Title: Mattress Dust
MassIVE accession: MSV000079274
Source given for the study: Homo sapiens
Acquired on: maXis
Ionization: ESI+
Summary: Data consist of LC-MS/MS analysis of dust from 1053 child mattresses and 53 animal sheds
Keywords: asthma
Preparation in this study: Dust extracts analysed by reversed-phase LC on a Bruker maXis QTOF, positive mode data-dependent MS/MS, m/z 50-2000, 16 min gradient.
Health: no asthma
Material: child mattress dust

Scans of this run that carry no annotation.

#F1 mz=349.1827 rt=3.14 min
mz | I
349.1821 | 1.00
288.2150 | 0.03
200.1368 | 0.04
199.1321 | 0.25

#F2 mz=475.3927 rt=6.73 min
mz | I
475.3960 | 0.05
241.2354 | 0.20
240.2323 | 1.00
236.1682 | 0.10

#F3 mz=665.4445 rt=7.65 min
mz | I
665.4460 | 1.00
357.1507 | 0.03

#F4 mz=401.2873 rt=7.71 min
mz | I
401.2873 | 1.00
297.2969 | 0.30
296.2944 | 0.88
281.2478 | 0.05

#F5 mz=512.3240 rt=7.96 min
mz | I
512.3249 | 1.00
431.3216 | 0.06
430.3228 | 0.27
429.3181 | 0.31
375.2032 | 0.06
177.1149 | 0.06
144.0750 | 0.05

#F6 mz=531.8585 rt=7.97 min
mz | I
188.1021 | 0.48
177.1134 | 1.00
133.0882 | 0.47

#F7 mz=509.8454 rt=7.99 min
mz | I
444.1491 | 0.08
430.3203 | 0.18
429.3184 | 1.00
177.1122 | 0.09
144.0742 | 0.09
133.0854 | 0.12

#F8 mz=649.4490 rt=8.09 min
mz | I
649.4489 | 1.00
647.4309 | 0.02
177.1082 | 0.01

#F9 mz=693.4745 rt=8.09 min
mz | I
693.4747 | 1.00

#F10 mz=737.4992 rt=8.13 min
mz | I
737.4995 | 1.00

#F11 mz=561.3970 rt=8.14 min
mz | I
561.3969 | 1.00
560.3838 | 0.01

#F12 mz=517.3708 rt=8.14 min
mz | I
517.3708 | 1.00
515.4173 | 0.02
283.2636 | 0.01
256.2350 | 0.04
255.2303 | 0.11
216.1321 | 0.03
215.1265 | 0.08
177.1073 | 0.02
133.0867 | 0.01

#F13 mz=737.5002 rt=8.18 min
mz | I
737.4984 | 1.00
734.5309 | 0.05

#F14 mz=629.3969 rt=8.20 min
mz | I
629.3970 | 1.00
627.3925 | 0.08
177.1109 | 0.10
166.0900 | 0.08
133.0870 | 0.10

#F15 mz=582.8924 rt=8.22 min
mz | I
376.2023 | 0.60
188.1007 | 0.58
177.1131 | 0.68
133.0854 | 1.00

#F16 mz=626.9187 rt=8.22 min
mz | I
333.1925 | 0.35
210.1163 | 0.40
177.1123 | 0.62
166.0893 | 0.42
144.0754 | 0.66
133.0856 | 1.00
131.0684 | 0.46

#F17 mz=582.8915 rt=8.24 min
mz | I
419.2205 | 0.40
333.1882 | 0.44
331.1700 | 0.42
221.1366 | 0.53
177.1125 | 1.00
166.0885 | 0.46
144.0766 | 0.92
133.0847 | 0.76

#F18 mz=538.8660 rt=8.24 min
mz | I
525.2701 | 0.57
331.1696 | 0.62
221.1366 | 0.75
177.1113 | 1.00
133.0874 | 0.90

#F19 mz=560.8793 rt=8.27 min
mz | I
419.2235 | 0.37
375.1979 | 0.31
221.1390 | 0.41
188.0997 | 0.42
177.1104 | 0.38
166.0877 | 0.32
144.0759 | 0.51
133.0862 | 1.00

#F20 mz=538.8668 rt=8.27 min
mz | I
333.1863 | 0.54
221.1445 | 0.21
177.1134 | 0.64
166.0865 | 0.61
133.0851 | 1.00

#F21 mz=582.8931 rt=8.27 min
mz | I
582.8860 | 0.41
385.1707 | 0.30
375.1958 | 0.30
347.1665 | 0.32
333.1937 | 0.50
331.1751 | 0.39
289.1628 | 0.45
265.1633 | 0.34
227.2042 | 0.31
210.1167 | 0.33
177.1109 | 1.00
166.0902 | 0.30
144.0767 | 0.58
133.0852 | 0.93

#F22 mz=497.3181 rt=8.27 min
mz | I
497.3170 | 1.00
495.3095 | 0.06
494.2970 | 0.07
375.1969 | 0.06
227.1979 | 0.10
177.1130 | 0.13
144.0779 | 0.10
133.0882 | 0.08

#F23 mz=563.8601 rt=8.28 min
mz | I
563.8580 | 0.57
561.3965 | 1.00

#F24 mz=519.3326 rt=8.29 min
mz | I
519.3311 | 1.00
517.3714 | 0.82
516.8223 | 0.04
221.1384 | 0.03
177.1095 | 0.04
166.0903 | 0.05
133.0853 | 0.05

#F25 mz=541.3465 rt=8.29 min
mz | I
541.3462 | 1.00
420.2414 | 0.03
375.1979 | 0.02
331.1689 | 0.03
289.1577 | 0.03
281.2407 | 0.03
221.1367 | 0.03
177.1118 | 0.06
166.0900 | 0.03
144.0765 | 0.05
133.0853 | 0.03

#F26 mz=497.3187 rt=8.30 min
mz | I
497.3179 | 1.00
494.8116 | 0.04
494.3101 | 0.07
375.2010 | 0.04
333.1931 | 0.06
221.1333 | 0.06
177.1117 | 0.04
133.0861 | 0.06

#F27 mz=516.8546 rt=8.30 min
mz | I
494.3102 | 0.25
463.2472 | 0.23
385.2600 | 0.27
375.1995 | 0.32
333.1923 | 0.72
289.1606 | 0.33
255.2269 | 0.23
177.1128 | 0.55
144.0744 | 0.44
133.0853 | 1.00
124.0796 | 0.25

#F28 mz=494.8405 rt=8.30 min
mz | I
463.2621 | 0.30
333.1924 | 0.48
289.1638 | 0.41
177.1095 | 0.79
144.0773 | 0.54
133.0861 | 1.00

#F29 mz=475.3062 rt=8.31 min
mz | I
475.3045 | 0.66
473.3445 | 1.00
472.7967 | 0.05
472.2959 | 0.06
177.1087 | 0.05

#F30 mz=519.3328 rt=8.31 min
mz | I
519.3333 | 0.77
517.3710 | 1.00
133.0847 | 0.08

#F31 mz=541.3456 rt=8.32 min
mz | I
541.3450 | 1.00
538.3403 | 0.04
375.1981 | 0.02
333.1919 | 0.04
289.1651 | 0.02
215.1259 | 0.05
188.0993 | 0.02
177.1120 | 0.04
166.0909 | 0.02
144.0755 | 0.06
133.0865 | 0.11

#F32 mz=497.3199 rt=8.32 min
mz | I
497.3199 | 1.00
495.3133 | 0.04
494.8113 | 0.04
494.3034 | 0.04
375.2013 | 0.03
177.1120 | 0.04
144.0752 | 0.05
133.0849 | 0.06

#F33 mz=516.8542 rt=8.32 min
mz | I
481.2535 | 0.56
474.1719 | 0.80
472.1738 | 0.59
454.1665 | 0.45
449.1677 | 0.46
419.2192 | 0.63
395.1223 | 0.67
333.1939 | 0.52
277.1008 | 0.58
243.1164 | 0.47
177.1107 | 0.86
166.0865 | 0.97
144.0762 | 0.51
133.0872 | 1.00
102.0692 | 0.86

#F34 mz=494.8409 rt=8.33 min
mz | I
463.2455 | 0.31
377.2191 | 0.33
375.2040 | 0.49
333.1870 | 0.50
177.1109 | 0.82
144.0780 | 0.45
133.0860 | 1.00
102.0675 | 0.34

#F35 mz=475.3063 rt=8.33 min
mz | I
475.3055 | 0.67
473.3440 | 1.00
177.1101 | 0.04
166.0861 | 0.04

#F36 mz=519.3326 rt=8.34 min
mz | I
519.3323 | 0.69
517.3716 | 1.00

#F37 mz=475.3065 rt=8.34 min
mz | I
475.3059 | 0.54
473.3465 | 1.00
177.1104 | 0.04

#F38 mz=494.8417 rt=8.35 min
mz | I
419.2284 | 0.43
375.1992 | 0.37
333.1883 | 0.46
331.1735 | 0.33
289.1616 | 0.51
177.1113 | 0.38
166.0913 | 0.33
144.0778 | 0.30
133.0866 | 1.00
102.0658 | 0.31

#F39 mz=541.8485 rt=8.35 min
mz | I
541.8484 | 1.00
419.2340 | 0.06
333.1852 | 0.05
221.1392 | 0.06
177.1130 | 0.12

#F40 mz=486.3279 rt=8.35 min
mz | I
289.1623 | 0.95
177.1105 | 0.64
144.0747 | 0.51
133.0857 | 1.00

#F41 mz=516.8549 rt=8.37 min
mz | I
377.2177 | 0.27
375.1976 | 0.36
333.1891 | 0.27
289.1624 | 0.24
177.1115 | 0.67
166.0895 | 0.29
144.0748 | 0.42
133.0865 | 1.00

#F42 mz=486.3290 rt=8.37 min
mz | I
419.2249 | 0.46
375.2029 | 0.56
333.1900 | 0.45
331.1766 | 0.63
289.1644 | 0.93
177.1121 | 1.00
144.0771 | 0.79
133.0876 | 0.72

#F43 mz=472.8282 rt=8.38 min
mz | I
437.2313 | 0.26
377.2209 | 0.29
333.1877 | 0.40
221.1365 | 0.40
188.1069 | 0.36
177.1131 | 0.80
144.0791 | 0.44
133.0853 | 1.00

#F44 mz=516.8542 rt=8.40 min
mz | I
474.1820 | 0.39
472.1793 | 0.44
419.2300 | 0.51
413.1409 | 0.30
377.2163 | 0.29
333.1916 | 0.29
331.1729 | 0.32
289.1605 | 0.46
210.1106 | 0.47
177.1116 | 1.00
166.0868 | 0.59
144.0754 | 0.62
133.0856 | 0.73

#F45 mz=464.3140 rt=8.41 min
mz | I
377.1985 | 0.85
337.1652 | 0.85
334.1909 | 0.47
333.1884 | 0.60
331.1702 | 0.52
289.1616 | 0.51
215.0901 | 0.53
199.0956 | 0.55
177.1116 | 1.00
144.0785 | 0.83

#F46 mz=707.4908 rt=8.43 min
mz | I
707.4897 | 1.00
706.4922 | 0.01

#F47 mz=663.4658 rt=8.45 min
mz | I
663.4653 | 1.00

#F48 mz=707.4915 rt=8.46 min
mz | I
707.4921 | 1.00
705.4751 | 0.01

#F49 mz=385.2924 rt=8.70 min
mz | I
385.2933 | 1.00
298.2815 | 0.03
297.2779 | 0.14

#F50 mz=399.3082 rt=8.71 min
mz | I
399.3083 | 1.00
310.2809 | 0.06
309.2776 | 0.10
283.2632 | 0.02
121.1017 | 0.02

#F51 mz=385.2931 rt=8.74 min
mz | I
385.2922 | 1.00
298.2814 | 0.03
297.2777 | 0.17
283.2591 | 0.01

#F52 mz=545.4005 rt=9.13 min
mz | I
545.4020 | 1.00

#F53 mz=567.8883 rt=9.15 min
mz | I
421.2366 | 0.42
377.2092 | 0.31
333.1910 | 0.71
309.2772 | 0.30
289.1531 | 0.36
188.1039 | 0.32
183.2103 | 0.32
177.1119 | 0.87
166.0924 | 0.39
144.0761 | 0.44
133.0850 | 1.00

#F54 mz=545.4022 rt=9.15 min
mz | I
545.4017 | 1.00
133.0855 | 0.04

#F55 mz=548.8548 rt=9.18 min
mz | I
548.8530 | 1.00
546.4064 | 0.22
545.4069 | 0.15
421.2396 | 0.06
377.2167 | 0.13
333.1937 | 0.05
177.1107 | 0.15
144.0752 | 0.12

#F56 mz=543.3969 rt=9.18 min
mz | I
525.2950 | 0.32
421.2354 | 0.26
377.2144 | 0.36
333.1886 | 0.56
289.1579 | 0.30
284.2655 | 0.33
283.2604 | 0.56
177.1118 | 0.45
166.0916 | 0.43
144.0758 | 0.62
133.0868 | 1.00

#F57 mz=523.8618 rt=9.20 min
mz | I
419.2209 | 0.27
377.2121 | 0.24
333.1899 | 0.49
331.1757 | 0.22
289.1583 | 0.29
283.2619 | 1.00
255.2196 | 0.21
199.1327 | 0.92
177.1088 | 0.72
166.0902 | 0.42
144.0754 | 0.36
133.0850 | 0.48
124.0803 | 0.33

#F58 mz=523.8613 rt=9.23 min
mz | I
377.2066 | 0.21
333.1811 | 0.16
284.2659 | 0.09
283.2615 | 0.96
199.1322 | 1.00
199.0965 | 0.09
177.1107 | 0.15
144.0762 | 0.18
133.0849 | 0.30

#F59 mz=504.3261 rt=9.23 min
mz | I
504.3255 | 1.00
502.3801 | 0.14
501.3742 | 0.28
501.3122 | 0.03
378.2191 | 0.04
377.2140 | 0.03
333.1888 | 0.04
199.0865 | 0.04
177.1110 | 0.11
166.0902 | 0.04
144.0754 | 0.07
133.0863 | 0.07

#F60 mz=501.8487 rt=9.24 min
mz | I
481.2563 | 0.26
378.2105 | 0.31
377.2125 | 0.42
333.1862 | 0.28
289.1612 | 0.26
188.1041 | 0.36
177.1120 | 0.62
166.0887 | 0.44
144.0753 | 0.39
133.0856 | 1.00

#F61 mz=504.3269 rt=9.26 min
mz | I
504.3246 | 1.00
502.3781 | 0.28
501.3748 | 0.32
377.2121 | 0.11
333.1909 | 0.09
289.1625 | 0.05
177.1087 | 0.06
144.0755 | 0.11
133.0857 | 0.08

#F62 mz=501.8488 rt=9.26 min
mz | I
481.2596 | 0.28
419.2267 | 0.26
377.2147 | 0.31
375.1992 | 0.40
333.1837 | 0.34
289.1574 | 0.36
177.1134 | 1.00
144.0759 | 0.55
133.0848 | 0.90

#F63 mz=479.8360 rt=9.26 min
mz | I
421.2387 | 0.31
378.2223 | 0.38
377.2163 | 0.61
333.1891 | 0.74
331.1790 | 0.27
289.1596 | 0.28
283.1739 | 0.31
178.1127 | 0.49
177.1110 | 0.67
166.0887 | 0.42
144.0763 | 0.79
133.0860 | 1.00
